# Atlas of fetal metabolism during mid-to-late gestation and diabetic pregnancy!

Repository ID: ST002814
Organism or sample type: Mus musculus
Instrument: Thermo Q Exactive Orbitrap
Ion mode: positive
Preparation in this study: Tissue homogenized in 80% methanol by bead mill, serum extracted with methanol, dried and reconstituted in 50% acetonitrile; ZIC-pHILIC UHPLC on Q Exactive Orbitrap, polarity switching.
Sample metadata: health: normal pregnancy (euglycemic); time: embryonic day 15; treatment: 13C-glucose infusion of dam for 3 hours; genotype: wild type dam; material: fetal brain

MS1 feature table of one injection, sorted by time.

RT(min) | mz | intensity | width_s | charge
19.06 | 668.6639 | 6.5e3 | 38 | -
19.12 | 157.9788 | 1.4e4 | 82 | -
19.12 | 599.7098 | 7.5e3 | 28 | -
19.29 | 351.1295 | 7.6e3 | 100 | -
19.29 | 117.0656 | 6.8e3 | 211 | -
19.35 | 212.1041 | 3.1e4 | 61 | -
19.35 | 600.7089 | 6.5e3 | 17 | -
19.35 | 147.1678 | 5.2e3 | 55 | -
19.41 | 118.0722 | 6.8e3 | 38 | -
19.41 | 101.0709 | 4.9e3 | 139 | -
19.47 | 614.6530 | 5.7e3 | 17 | -
19.52 | 336.8087 | 2.0e4 | 45 | -
19.52 | 418.7537 | 1.2e4 | 38 | -
19.52 | 250.0937 | 6.5e3 | 34 | -
19.52 | 143.0696 | 5.1e3 | 17 | -
19.58 | 500.6987 | 5.8e3 | 21 | -
19.63 | 212.0601 | 5.0e4 | 69 | -
19.63 | 372.7759 | 1.5e4 | 38 | -
19.63 | 292.8287 | 1.1e4 | 34 | -
19.63 | 197.1525 | 6.0e3 | 31 | -
19.69 | 254.8636 | 2.9e4 | 68 | -
19.69 | 290.8304 | 2.3e4 | 38 | -
19.69 | 454.7216 | 1.5e4 | 31 | -
19.69 | 332.7869 | 1.2e4 | 41 | -
19.69 | 536.6660 | 8.8e3 | 27 | -
19.69 | 520.6913 | 8.6e3 | 34 | -
19.69 | 374.7735 | 8.3e3 | 31 | -
19.69 | 402.7803 | 6.6e3 | 34 | -
19.69 | 256.8615 | 6.3e3 | 24 | -
19.69 | 456.7197 | 6.2e3 | 31 | -
19.69 | 159.1009 | 5.6e3 | 66 | -
19.75 | 234.8640 | 3.2e4 | 41 | -
19.75 | 250.8420 | 2.6e4 | 38 | -
19.75 | 212.0553 | 2.0e4 | 24 | -
19.75 | 212.8509 | 1.4e4 | 38 | -
19.75 | 387.9611 | 8.0e3 | 55 | -
19.75 | 250.8059 | 6.7e3 | 20 | -
19.75 | 376.8004 | 6.5e3 | 27 | -
19.75 | 228.8843 | 6.1e3 | 27 | -
19.75 | 522.6905 | 6.0e3 | 14 | -
19.75 | 252.8399 | 5.8e3 | 21 | -
19.75 | 201.1586 | 5.5e3 | 139 | -
19.75 | 440.7448 | 5.4e3 | 24 | -
19.75 | 108.0806 | 4.9e3 | 128 | -
19.75 | 280.8428 | 4.8e3 | 21 | -
19.80 | 152.9194 | 3.1e4 | 86 | -
19.80 | 356.8018 | 1.8e4 | 34 | -
19.80 | 438.7479 | 1.5e4 | 38 | -
19.80 | 320.8350 | 1.5e4 | 45 | -
19.80 | 236.8623 | 1.3e4 | 38 | -
19.80 | 332.8399 | 1.1e4 | 31 | -
19.80 | 422.7736 | 1.0e4 | 28 | -
19.80 | 154.9172 | 9.3e3 | 79 | -
19.80 | 358.7998 | 6.9e3 | 21 | -
19.80 | 129.0653 | 5.4e3 | 27 | -
19.86 | 194.8760 | 2.8e4 | 83 | -
19.86 | 274.8568 | 2.1e4 | 34 | -
19.86 | 238.8899 | 2.0e4 | 34 | -
19.86 | 174.8951 | 1.2e4 | 83 | -
19.86 | 250.8955 | 1.2e4 | 31 | -
19.86 | 276.8547 | 9.1e3 | 31 | -
19.86 | 410.8172 | 7.9e3 | 21 | -
19.86 | 504.7179 | 7.1e3 | 31 | -
19.86 | 342.8258 | 5.9e3 | 14 | -
19.86 | 282.8792 | 5.4e3 | 14 | -
19.86 | 101.0596 | 4.1e3 | 35 | -
19.92 | 212.1287 | 5.8e4 | 73 | -
19.92 | 218.8905 | 4.1e4 | 28 | -
19.92 | 316.8135 | 1.3e4 | 34 | -
19.92 | 328.8639 | 1.2e4 | 24 | -
19.92 | 220.8886 | 1.1e4 | 28 | -
19.92 | 244.8821 | 8.8e3 | 28 | -
19.92 | 428.8202 | 7.7e3 | 21 | -
19.92 | 316.8662 | 7.7e3 | 21 | -
19.92 | 328.8722 | 7.6e3 | 14 | -
19.92 | 212.9108 | 6.8e3 | 17 | -
19.92 | 371.9871 | 6.6e3 | 17 | -
19.92 | 294.8845 | 6.4e3 | 21 | -
19.92 | 192.1586 | 6.3e3 | 204 | -
19.92 | 235.9019 | 5.2e3 | 21 | -
19.98 | 212.1044 | 3.7e4 | 52 | -
19.98 | 266.8642 | 2.5e4 | 28 | -
19.98 | 156.9447 | 2.4e4 | 38 | -
19.98 | 212.1143 | 2.3e4 | 24 | -
19.98 | 234.8687 | 2.3e4 | 25 | -
19.98 | 258.8829 | 2.0e4 | 25 | -
19.98 | 196.8773 | 1.3e4 | 31 | -
19.98 | 300.8398 | 1.1e4 | 28 | -
19.98 | 200.9344 | 9.0e3 | 35 | -
19.98 | 212.9400 | 7.7e3 | 42 | -
19.98 | 372.8612 | 7.2e3 | 21 | -
19.98 | 212.0685 | 6.7e3 | 69 | -
19.98 | 406.7994 | 6.1e3 | 14 | -
19.98 | 350.8460 | 5.6e3 | 14 | -
19.98 | 207.0718 | 4.8e3 | 28 | -
20.04 | 144.9268 | 2.4e5 | 35 | -
20.04 | 209.0679 | 6.3e4 | 83 | 1
20.04 | 142.0259 | 2.6e4 | 59 | -
20.04 | 178.9021 | 2.2e4 | 42 | -
20.04 | 272.0314 | 1.9e4 | 38 | -
20.04 | 289.9324 | 1.8e4 | 35 | -
20.04 | 222.9160 | 1.5e4 | 28 | -
20.04 | 234.9215 | 1.3e4 | 32 | -
20.04 | 394.8438 | 1.2e4 | 28 | -
20.04 | 211.9561 | 1.2e4 | 38 | -
20.04 | 158.9213 | 1.2e4 | 42 | -
20.04 | 235.9557 | 1.1e4 | 38 | -
20.04 | 219.9283 | 9.9e3 | 42 | -
20.04 | 228.0055 | 9.3e3 | 28 | -
20.04 | 244.9239 | 6.4e3 | 21 | -
20.04 | 260.8809 | 6.2e3 | 14 | -
20.04 | 152.9230 | 6.1e3 | 25 | -
20.04 | 266.9058 | 5.7e3 | 17 | -
20.04 | 112.0755 | 4.9e3 | 46 | -
20.04 | 536.1622 | 4.9e3 | 38 | -
20.04 | 300.8929 | 4.3e3 | 18 | -
20.10 | 184.9192 | 5.1e4 | 39 | -
20.10 | 202.9170 | 4.4e4 | 35 | -
20.10 | 136.9456 | 2.7e4 | 42 | -
20.10 | 242.9091 | 1.7e4 | 31 | -
20.10 | 312.8984 | 1.3e4 | 46 | -
20.10 | 180.9033 | 1.2e4 | 35 | -
20.10 | 356.8878 | 1.2e4 | 39 | -
20.10 | 378.8709 | 1.0e4 | 73 | -
20.10 | 290.9164 | 9.8e3 | 31 | -
20.10 | 438.8364 | 8.0e3 | 91 | -
20.10 | 204.9146 | 7.9e3 | 35 | -
20.10 | 164.0909 | 7.7e3 | 221 | -
20.10 | 434.8647 | 7.3e3 | 32 | -
20.10 | 278.9107 | 6.4e3 | 35 | -
20.10 | 312.8899 | 6.3e3 | 35 | -
20.10 | 300.1928 | 6.0e3 | 63 | -
20.10 | 312.0237 | 6.0e3 | 25 | -
20.10 | 138.9433 | 6.0e3 | 14 | -
20.10 | 214.9344 | 4.9e3 | 18 | -
20.15 | 250.8902 | 1.3e4 | 35 | -
20.15 | 284.8658 | 1.0e4 | 28 | -
20.15 | 308.8803 | 1.0e4 | 24 | -
20.15 | 390.8750 | 9.1e3 | 38 | -
20.15 | 239.1477 | 5.3e3 | 73 | -
20.15 | 151.0859 | 5.0e3 | 55 | -
20.21 | 218.8947 | 2.9e4 | 39 | -
20.21 | 367.9093 | 7.0e3 | 67 | -
20.21 | 172.1688 | 4.2e3 | 25 | -
20.27 | 144.0423 | 6.7e3 | 170 | -
20.27 | 100.0393 | 4.7e3 | 63 | -
20.27 | 276.8844 | 4.2e3 | 17 | -
20.33 | 89.0711 | 5.8e3 | 180 | -
20.33 | 118.1000 | 5.7e3 | 201 | -
20.39 | 298.9202 | 5.7e3 | 142 | -
20.39 | 91.0538 | 5.1e3 | 135 | -
20.39 | 187.1069 | 5.1e3 | 156 | -
20.39 | 216.1948 | 4.7e3 | 35 | -
20.39 | 226.0963 | 4.1e3 | 46 | -
20.44 | 168.9452 | 4.0e4 | 179 | -
20.44 | 142.9474 | 2.4e4 | 176 | -
20.44 | 234.9167 | 9.4e3 | 159 | -
20.44 | 206.1015 | 5.6e3 | 190 | -
20.44 | 250.9319 | 5.6e3 | 145 | -
20.51 | 212.1170 | 1.6e4 | 42 | -
20.51 | 384.2191 | 4.6e3 | 25 | -
20.56 | 212.0729 | 1.9e4 | 24 | -
20.56 | 228.9496 | 1.0e4 | 156 | -
20.56 | 184.9604 | 9.3e3 | 156 | -
20.56 | 406.8853 | 7.8e3 | 156 | -
20.56 | 423.1806 | 6.6e3 | 125 | -
20.56 | 106.9714 | 5.8e3 | 46 | -
20.56 | 161.0493 | 5.3e3 | 73 | -
20.56 | 183.1371 | 4.8e3 | 77 | -
20.62 | 180.0858 | 5.9e3 | 56 | -
20.62 | 288.1941 | 4.9e3 | 101 | -
20.68 | 212.1762 | 2.5e4 | 142 | -
20.68 | 134.0805 | 5.0e3 | 90 | -
20.74 | 362.8957 | 1.1e4 | 153 | -
20.80 | 212.1355 | 1.6e4 | 31 | -
20.85 | 218.9475 | 2.3e4 | 156 | -
20.85 | 145.0182 | 2.1e4 | 242 | -
20.85 | 422.8617 | 8.1e3 | 163 | -
20.85 | 122.9694 | 7.0e3 | 153 | -
20.85 | 321.9107 | 6.4e3 | 153 | -
20.85 | 172.1687 | 4.6e3 | 49 | -
20.85 | 122.0961 | 3.8e3 | 24 | -
20.91 | 140.9708 | 3.0e4 | 159 | -
20.91 | 340.9138 | 1.8e4 | 163 | -
20.91 | 201.9719 | 6.7e3 | 146 | -
20.91 | 358.8862 | 5.2e3 | 138 | -
20.91 | 242.9981 | 5.1e3 | 56 | -
20.91 | 536.1620 | 4.5e3 | 35 | -
20.91 | 218.1095 | 4.5e3 | 24 | -
20.91 | 221.0223 | 4.5e3 | 35 | -
20.91 | 275.9766 | 4.4e3 | 45 | -
20.91 | 371.3134 | 4.2e3 | 39 | -
20.97 | 164.9293 | 1.6e4 | 153 | -
20.97 | 257.9660 | 6.5e3 | 142 | -
20.97 | 382.1982 | 6.2e3 | 149 | -
20.97 | 198.0158 | 4.6e3 | 52 | -
20.97 | 118.0816 | 4.1e3 | 21 | -
21.03 | 278.9265 | 6.7e3 | 132 | -
21.03 | 264.9323 | 6.3e3 | 139 | -
21.03 | 280.9821 | 5.5e3 | 135 | -
21.03 | 224.9401 | 5.0e3 | 46 | -
21.03 | 197.1526 | 4.9e3 | 45 | -
21.03 | 113.0707 | 4.9e3 | 139 | -
21.03 | 255.2305 | 4.5e3 | 42 | -
21.09 | 212.0722 | 2.3e4 | 24 | -
21.09 | 198.9608 | 1.1e4 | 156 | -
21.09 | 227.1991 | 4.7e3 | 21 | -
21.14 | 222.9452 | 8.5e3 | 156 | -
21.20 | 198.0001 | 3.5e4 | 190 | -
21.20 | 296.9244 | 2.6e4 | 173 | -
21.20 | 274.9425 | 1.8e4 | 170 | -
21.20 | 359.9199 | 1.1e4 | 156 | -
21.20 | 206.9427 | 1.0e4 | 159 | -
21.20 | 128.0701 | 6.7e3 | 221 | -
21.20 | 138.0699 | 5.2e3 | 100 | -
21.20 | 161.9980 | 5.2e3 | 59 | -
21.20 | 400.8793 | 5.0e3 | 84 | -
21.20 | 137.0243 | 4.9e3 | 18 | -
21.20 | 213.0635 | 4.4e3 | 28 | -
21.20 | 226.1063 | 4.1e3 | 38 | -
21.26 | 223.9531 | 7.8e3 | 149 | -
21.26 | 180.9632 | 7.3e3 | 153 | -
21.26 | 306.9267 | 6.6e3 | 138 | -
21.26 | 258.9271 | 6.4e3 | 138 | -
21.26 | 239.1477 | 6.4e3 | 21 | -
21.26 | 218.9832 | 5.9e3 | 146 | -
21.32 | 219.9818 | 3.7e4 | 166 | -
21.32 | 212.0658 | 1.3e4 | 14 | -
21.32 | 162.0698 | 1.0e4 | 211 | -
21.32 | 211.8474 | 5.9e3 | 125 | -
21.32 | 127.0749 | 5.1e3 | 63 | -
21.32 | 240.1694 | 5.0e3 | 108 | -
21.32 | 347.9796 | 4.8e3 | 24 | -
21.32 | 106.9714 | 4.8e3 | 59 | -
21.38 | 195.9820 | 3.6e4 | 160 | -
21.38 | 99.0553 | 4.9e3 | 80 | -
21.44 | 120.0233 | 1.7e4 | 224 | -
21.44 | 124.0034 | 7.0e3 | 156 | -
21.44 | 113.0595 | 5.2e3 | 173 | -
21.44 | 205.1174 | 4.6e3 | 103 | -
21.44 | 286.1996 | 4.4e3 | 49 | -
21.44 | 234.0888 | 3.7e3 | 24 | -
21.49 | 297.9584 | 3.0e4 | 179 | -
21.49 | 178.9678 | 1.6e4 | 153 | -
21.49 | 274.9578 | 7.2e3 | 153 | -
21.49 | 212.3408 | 6.7e3 | 94 | -
21.49 | 384.9033 | 6.6e3 | 138 | -
21.49 | 370.9799 | 6.2e3 | 118 | 3
21.49 | 538.8361 | 5.3e3 | 59 | -
21.55 | 274.9923 | 2.8e4 | 176 | -
21.55 | 196.9660 | 1.5e4 | 163 | -
21.55 | 124.0407 | 1.3e4 | 190 | -
21.55 | 282.9236 | 7.6e3 | 139 | -
21.55 | 211.1684 | 4.4e3 | 17 | -
21.61 | 216.0470 | 1.3e4 | 156 | -
21.61 | 254.0622 | 5.6e3 | 52 | -
21.61 | 335.1559 | 4.4e3 | 49 | -
21.61 | 177.0851 | 4.2e3 | 83 | -
21.66 | 180.0435 | 2.6e4 | 210 | -
21.66 | 124.0433 | 5.4e3 | 86 | -
21.66 | 154.0855 | 4.4e3 | 41 | -
21.72 | 273.9585 | 5.5e4 | 173 | -
21.72 | 199.9950 | 2.7e4 | 160 | -
21.72 | 212.0128 | 2.1e4 | 99 | -
21.72 | 180.0020 | 9.7e3 | 152 | -
21.72 | 217.9488 | 7.6e3 | 146 | -
21.72 | 240.0468 | 5.9e3 | 142 | -
21.72 | 188.0910 | 5.7e3 | 163 | -
21.72 | 134.0806 | 4.7e3 | 90 | -
21.72 | 224.9401 | 4.5e3 | 72 | -
21.72 | 118.0903 | 4.1e3 | 73 | -
21.78 | 163.0286 | 2.0e4 | 215 | -
21.78 | 277.9560 | 1.0e4 | 166 | -
21.78 | 437.8962 | 7.0e3 | 142 | -
21.78 | 221.0223 | 5.4e3 | 72 | -
21.84 | 119.0393 | 1.2e5 | 221 | -
21.84 | 199.9790 | 1.1e4 | 156 | -
21.84 | 236.1114 | 5.3e3 | 136 | -
21.84 | 161.0913 | 4.0e3 | 24 | -
21.90 | 116.0016 | 5.5e3 | 159 | -
21.90 | 263.9592 | 5.2e3 | 83 | -
21.95 | 142.0049 | 2.4e4 | 167 | -
21.95 | 219.9702 | 6.8e3 | 146 | -
21.95 | 169.0851 | 6.5e3 | 208 | -
21.95 | 176.1273 | 5.9e3 | 72 | -
21.95 | 81.0173 | 5.3e3 | 208 | -
21.95 | 182.0280 | 5.2e3 | 65 | -
21.95 | 335.9050 | 5.0e3 | 100 | -
21.95 | 354.0338 | 4.6e3 | 83 | -
22.01 | 250.9928 | 3.3e4 | 169 | -
22.01 | 260.9962 | 9.5e3 | 153 | -
22.01 | 198.0960 | 9.3e3 | 204 | -
22.01 | 262.9369 | 8.5e3 | 156 | -
22.01 | 155.9895 | 7.8e3 | 156 | -
22.01 | 281.9689 | 7.0e3 | 142 | -
22.01 | 419.9130 | 6.9e3 | 107 | -
22.01 | 294.0544 | 6.0e3 | 146 | -
22.01 | 108.0806 | 5.9e3 | 24 | -
22.01 | 232.1171 | 5.4e3 | 118 | -
22.01 | 415.9141 | 5.3e3 | 34 | -
22.01 | 161.0493 | 4.5e3 | 31 | -
22.07 | 212.0617 | 6.3e4 | 44 | -
22.07 | 212.1233 | 2.6e4 | 14 | -
22.07 | 212.1364 | 1.6e4 | 28 | -
22.07 | 403.9355 | 9.5e3 | 149 | -
22.07 | 140.0205 | 6.0e3 | 163 | -
22.07 | 191.0267 | 5.4e3 | 65 | -
22.13 | 271.0889 | 5.6e3 | 142 | -
22.13 | 171.0878 | 4.6e3 | 149 | -
22.19 | 197.0160 | 8.2e4 | 180 | -
22.19 | 121.0185 | 2.8e4 | 204 | -
22.19 | 163.0321 | 2.1e4 | 169 | -
22.19 | 247.9816 | 1.8e4 | 159 | -
22.19 | 168.0430 | 1.6e4 | 211 | -
22.19 | 300.9217 | 1.2e4 | 163 | -
22.19 | 203.9926 | 1.1e4 | 156 | -
22.19 | 337.9385 | 1.0e4 | 153 | -
22.19 | 245.0186 | 1.0e4 | 153 | -
22.19 | 174.0125 | 8.6e3 | 153 | -
22.19 | 102.0129 | 7.8e3 | 211 | -
22.19 | 200.9499 | 7.0e3 | 135 | -
22.19 | 159.0069 | 6.8e3 | 167 | -
22.19 | 188.0235 | 6.3e3 | 55 | -
22.19 | 360.9003 | 6.3e3 | 125 | -
22.19 | 294.0236 | 6.0e3 | 138 | -
22.19 | 277.9717 | 5.7e3 | 82 | -
22.19 | 299.9545 | 5.3e3 | 124 | -
22.19 | 139.0747 | 5.1e3 | 138 | -
22.19 | 239.9309 | 4.9e3 | 42 | -
22.24 | 125.0375 | 1.5e4 | 177 | -
22.24 | 162.0446 | 1.3e4 | 225 | -
22.24 | 156.0020 | 1.2e4 | 156 | -
22.24 | 203.0055 | 1.2e4 | 153 | -
22.24 | 268.1023 | 6.3e3 | 170 | -
22.24 | 101.0597 | 5.0e3 | 44 | -
22.24 | 198.0158 | 4.8e3 | 17 | -
22.24 | 217.0809 | 4.7e3 | 83 | -
22.24 | 206.1380 | 4.6e3 | 79 | -
22.30 | 165.0699 | 8.4e3 | 170 | -
22.30 | 84.0446 | 6.5e3 | 170 | -
22.35 | 173.0161 | 2.8e4 | 160 | -
22.35 | 251.9768 | 2.1e4 | 172 | -
22.35 | 95.0396 | 1.2e4 | 163 | -
22.35 | 125.0190 | 7.6e3 | 190 | -
22.35 | 118.0053 | 6.7e3 | 128 | -
22.35 | 225.1218 | 6.0e3 | 170 | -
22.35 | 129.0654 | 4.7e3 | 110 | -
22.35 | 112.0503 | 4.1e3 | 30 | -
22.41 | 182.0228 | 5.7e4 | 218 | -
22.41 | 174.0001 | 2.9e4 | 163 | -
22.41 | 233.9664 | 1.7e4 | 169 | -
22.41 | 139.0287 | 1.3e4 | 201 | -
22.41 | 325.9587 | 8.9e3 | 149 | -
22.41 | 188.0911 | 5.6e3 | 21 | -
22.41 | 375.9234 | 5.2e3 | 44 | -
22.41 | 122.0961 | 4.9e3 | 20 | -
22.41 | 217.0059 | 4.8e3 | 125 | -
22.41 | 137.0243 | 4.3e3 | 24 | -
22.47 | 97.9913 | 3.9e4 | 177 | -
22.47 | 102.0549 | 2.7e4 | 657 | -
22.47 | 212.1749 | 2.4e4 | 17 | -
22.47 | 165.0667 | 1.7e4 | 194 | -
22.47 | 269.0030 | 1.5e4 | 152 | -
22.47 | 118.0496 | 5.0e3 | 142 | -
22.47 | 186.0352 | 4.9e3 | 44 | -
22.47 | 164.0239 | 4.9e3 | 79 | -
22.47 | 215.1565 | 4.3e3 | 37 | -
22.52 | 139.0172 | 1.3e5 | 197 | -
22.52 | 166.0454 | 1.0e5 | 221 | 1
22.52 | 212.1774 | 2.7e4 | 58 | -
22.52 | 282.9714 | 1.6e4 | 156 | -
22.52 | 215.9725 | 1.5e4 | 156 | -
22.52 | 312.9986 | 7.8e3 | 146 | -
22.52 | 259.9614 | 7.6e3 | 146 | -
22.52 | 225.0191 | 6.4e3 | 142 | -
22.52 | 180.0858 | 6.3e3 | 100 | -
22.52 | 371.3135 | 5.3e3 | 45 | -
22.52 | 184.0559 | 5.2e3 | 83 | -
22.58 | 141.0502 | 6.0e4 | 194 | -
22.58 | 135.0661 | 4.7e4 | 214 | -
22.58 | 166.0636 | 2.4e4 | 204 | -
22.58 | 136.9492 | 2.1e4 | 153 | -
22.58 | 195.9763 | 1.6e4 | 131 | -
22.58 | 143.0296 | 8.8e3 | 215 | -
22.58 | 88.0580 | 6.3e3 | 208 | -
22.58 | 284.9864 | 5.0e3 | 93 | -
22.64 | 122.0059 | 5.2e4 | 163 | 1
22.64 | 120.9719 | 4.9e4 | 163 | -
22.64 | 137.9832 | 4.0e4 | 159 | -
22.64 | 275.0895 | 2.7e4 | 155 | -
22.64 | 203.9548 | 2.6e4 | 166 | -
22.64 | 226.9352 | 2.2e4 | 159 | -
22.64 | 291.0670 | 2.0e4 | 159 | -
22.64 | 197.0080 | 1.7e4 | 142 | -
22.64 | 140.9964 | 1.6e4 | 218 | -
22.64 | 96.9573 | 1.5e4 | 156 | -
22.64 | 157.0278 | 1.2e4 | 177 | -
22.64 | 223.9851 | 9.6e3 | 149 | -
22.64 | 200.9311 | 8.4e3 | 121 | -
22.70 | 128.9530 | 9.3e4 | 183 | -
